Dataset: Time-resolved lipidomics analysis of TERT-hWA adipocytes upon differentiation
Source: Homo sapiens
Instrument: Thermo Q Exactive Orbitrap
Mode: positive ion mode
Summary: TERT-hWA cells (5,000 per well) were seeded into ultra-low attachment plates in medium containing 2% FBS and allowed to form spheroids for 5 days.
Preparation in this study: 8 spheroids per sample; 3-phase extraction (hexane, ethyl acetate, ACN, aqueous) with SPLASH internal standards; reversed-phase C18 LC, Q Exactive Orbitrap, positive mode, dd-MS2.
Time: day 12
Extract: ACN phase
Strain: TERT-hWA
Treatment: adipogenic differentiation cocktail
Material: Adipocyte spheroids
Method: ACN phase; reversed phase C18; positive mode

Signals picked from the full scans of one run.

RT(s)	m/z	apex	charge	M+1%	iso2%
1942	352.9834	1.1e5	-	-	-
1942	641.8385	9.6e4	-	-	-
1942	310.2005	6.5e4	-	-	-
1942	832.2420	5.4e4	-	-	-
1945	299.1470	1.6e5	-	-	-
1945	251.2006	1.4e5	-	-	-
1945	307.1521	5.7e4	-	-	-
1945	672.5270	5.3e4	-	-	-
1945	348.2024	4.9e4	-	-	-
1945	561.8823	4.8e4	-	-	-
1948	286.9076	1.1e5	-	-	-
1948	416.3743	5.3e4	-	-	-
1948	409.2203	4.7e4	-	-	-
1950	437.8758	1.9e5	-	-	-
1950	262.0507	1.6e5	-	-	-
1950	339.1419	1.4e5	-	-	-
1950	344.2280	1.3e5	-	-	-
1950	337.2352	9.3e4	-	-	-
1950	388.2547	7.1e4	-	-	-
1950	456.2304	5.9e4	-	-	-
1950	357.2040	4.9e4	-	-	-
1953	295.1519	1.2e5	-	-	-
1953	488.9564	1.1e5	-	-	-
1953	443.3349	1.0e5	-	-	-
1953	256.1758	9.2e4	-	-	-
1953	402.3585	6.0e4	-	-	-
1956	626.8455	2.0e5	-	-	-
1956	269.2096	1.9e5	-	-	-
1956	663.8564	1.8e5	-	-	-
1956	694.8332	1.8e5	-	-	-
1956	680.8673	1.8e5	-	-	-
1956	1032.7714	1.7e5	-	-	-
1956	719.8549	1.6e5	-	-	-
1956	629.8634	1.6e5	-	-	-
1956	457.2781	1.5e5	-	-	-
1956	748.8543	1.5e5	-	-	-
1956	261.1102	1.4e5	-	-	-
1956	413.8854	1.4e5	-	-	-
1956	830.8085	1.4e5	-	-	-
1956	277.9106	1.4e5	-	-	-
1956	787.8424	1.3e5	-	-	-
1956	313.2357	1.3e5	-	-	-
1956	259.1525	1.3e5	-	-	-
1956	816.8425	1.3e5	-	-	-
1956	355.2816	1.2e5	-	-	-
1956	1100.7603	1.1e5	-	-	-
1956	762.8210	1.1e5	-	-	-
1956	335.1749	1.1e5	-	-	-
1956	884.8308	1.0e5	-	-	-
1956	345.8979	1.0e5	-	-	-
1956	399.3086	9.9e4	-	-	-
1956	315.1786	9.6e4	-	-	-
1956	855.8278	9.2e4	-	-	-
1956	898.7964	9.0e4	-	-	-
1956	556.9442	8.8e4	-	-	-
1956	481.8730	8.5e4	-	-	-
1956	283.9733	7.6e4	-	-	-
1956	624.9312	7.3e4	-	-	-
1956	429.3195	6.9e4	-	-	-
1956	269.0747	6.6e4	-	-	-
1956	966.7854	6.1e4	-	-	-
1958	941.3227	2.0e5	2	90	-
1958	1009.3105	1.8e5	-	-	-
1958	1043.3040	1.6e5	-	-	-
1958	1145.2847	1.5e5	-	-	-
1958	261.1311	1.4e5	-	-	-
1958	257.1367	1.4e5	-	-	-
1958	779.3441	1.2e5	-	-	-
1958	847.3316	1.1e5	-	-	-
1958	271.1899	1.1e5	-	-	-
1958	284.3315	1.1e5	-	-	-
1958	423.2756	1.0e5	-	-	-
1958	1105.7741	9.9e4	-	-	-
1958	334.2227	9.6e4	-	-	-
1958	264.9286	9.1e4	-	-	-
1958	270.9781	8.4e4	-	-	-
1958	328.1142	8.0e4	-	-	-
1958	467.3020	7.8e4	-	-	-
1958	642.8642	6.6e4	-	-	-
1958	462.1472	6.3e4	-	-	-
1961	914.8139	2.0e5	-	-	-
1961	948.8081	2.0e5	-	-	-
1961	744.8459	1.8e5	-	-	-
1961	875.8101	1.8e5	-	-	-
1961	854.8138	1.8e5	-	-	-
1961	912.7823	1.6e5	-	-	-
1961	739.8359	1.5e5	2	53	-
1961	676.8579	1.5e5	-	-	-
1961	922.8014	1.5e5	1	55	-
1961	943.7971	1.5e5	-	-	-
1961	705.8424	1.4e5	-	-	-
1961	880.8204	1.4e5	2	90	-
1961	1058.7760	1.4e5	-	-	-
1961	844.7950	1.4e5	-	-	-
1961	773.8294	1.4e5	-	-	-
1961	710.8513	1.4e5	-	-	-
1961	841.8164	1.4e5	-	-	-
1961	990.7897	1.3e5	-	-	-
1961	909.8031	1.2e5	-	-	-
1961	1045.7802	1.2e5	-	-	-
1961	980.7690	9.8e4	-	-	-
1961	358.2510	9.6e4	-	-	-
1961	359.2053	9.3e4	-	-	-
1961	1084.7841	9.0e4	-	-	-
1961	637.8546	8.9e4	-	-	-
1961	1050.7897	8.1e4	-	-	-
1961	944.2997	7.1e4	-	-	-
1961	1048.7573	6.8e4	-	-	-
1963	276.1922	1.2e5	-	-	-
1963	252.1447	8.2e4	-	-	-
1963	315.0845	6.4e4	-	-	-
1963	917.7913	5.3e4	-	-	-
1963	849.8039	5.2e4	-	-	-
1963	815.8102	5.1e4	-	-	-
1963	287.0896	4.2e4	-	-	-
1963	1053.7665	3.6e4	-	-	-
1966	271.0332	1.9e5	-	-	-
1969	314.0981	4.0e4	-	-	-
1969	252.1601	3.4e4	-	-	-
1969	952.8218	2.7e4	-	-	-
1969	416.2138	1.8e4	-	-	-
1971	442.8707	9.6e4	-	-	-
1971	510.8583	7.9e4	-	-	-
1971	578.8460	7.2e4	-	-	-
1971	374.8829	7.2e4	-	-	-
1971	646.8331	5.6e4	-	-	-
1971	714.8206	4.5e4	-	-	-
1971	850.7968	4.1e4	-	-	-
1971	782.8098	3.7e4	-	-	-
1971	444.8660	3.6e4	-	-	-
1971	308.8909	3.2e4	-	-	-
1971	376.8784	3.1e4	-	-	-
1971	512.8536	2.7e4	-	-	-
1971	580.8410	2.3e4	-	-	-
1971	648.8280	2.2e4	-	-	-
1971	545.8972	2.2e4	-	-	-
1971	477.9097	2.1e4	-	-	-
1971	681.8732	1.8e4	-	-	-
1974	306.8954	8.4e4	-	-	-
1974	724.7959	2.6e4	-	-	-
1974	439.8736	1.9e4	-	-	-
1974	764.8352	1.6e4	-	-	-
1974	274.9428	1.5e4	-	-	-
1974	928.7551	1.5e4	-	-	-
1974	507.8615	1.5e4	-	-	-
1974	644.8340	1.4e4	-	-	-
1974	788.7648	1.3e4	-	-	-
1977	452.8455	3.6e4	-	-	-
1977	562.8188	3.2e4	-	-	-
1977	516.8154	2.7e4	-	-	-
1977	698.7939	2.4e4	-	-	-
1977	766.7798	2.3e4	-	-	-
1977	303.8980	2.3e4	-	-	-
1977	652.7902	2.1e4	-	-	-
1977	918.7402	2.0e4	-	-	-
1977	576.8462	1.9e4	-	-	-
1977	573.8502	1.6e4	-	-	-
1977	437.8752	1.6e4	-	-	-
1977	720.7773	1.5e4	-	-	-
1977	712.8215	1.5e4	-	-	-
1977	890.7864	1.5e4	-	-	-
1979	316.8701	3.6e4	-	-	-
1979	714.7790	3.5e4	-	-	-
1979	550.8523	3.3e4	-	-	-
1979	520.8334	3.2e4	-	-	-
1979	782.7655	3.2e4	-	-	-
1979	448.8274	3.1e4	-	-	-
1979	618.8397	2.8e4	-	-	-
1979	686.8266	2.8e4	-	-	-
1979	630.8066	2.7e4	-	-	-
1979	584.8030	2.2e4	-	-	-
1979	850.7528	2.1e4	-	-	-
1979	696.8477	2.0e4	-	-	-
1979	754.8141	2.0e4	-	-	-
1979	822.8006	1.8e4	-	-	-
1979	496.8282	1.7e4	-	-	-
1979	341.9339	1.3e4	-	-	-
1979	788.7227	1.1e4	-	-	-
1982	510.8164	8.3e4	-	-	-
1982	578.8044	5.8e4	-	-	-
1982	646.7924	4.3e4	-	-	-
1982	482.8654	4.0e4	-	-	-
1982	380.8397	3.3e4	-	-	-
1982	266.1017	2.6e4	-	-	-
1982	398.8918	1.5e4	-	-	-
1982	770.7936	1.5e4	-	-	-
1982	636.7636	1.5e4	-	-	-
1982	838.7804	1.4e4	-	-	-
1982	704.7508	1.4e4	-	-	-
1982	273.9461	1.3e4	-	-	-
1982	526.7901	1.2e4	-	-	-
1982	522.7721	1.2e4	-	-	-
1982	370.8787	1.2e4	-	-	-
1982	330.9040	1.2e4	-	-	-
1982	760.7689	1.2e4	-	-	-
1982	466.8794	1.2e4	-	-	-
1982	445.8304	9.0e3	-	-	-
1985	414.8781	5.0e4	-	-	-
1985	312.8521	2.5e4	-	-	-
1985	652.7497	1.8e4	-	-	-
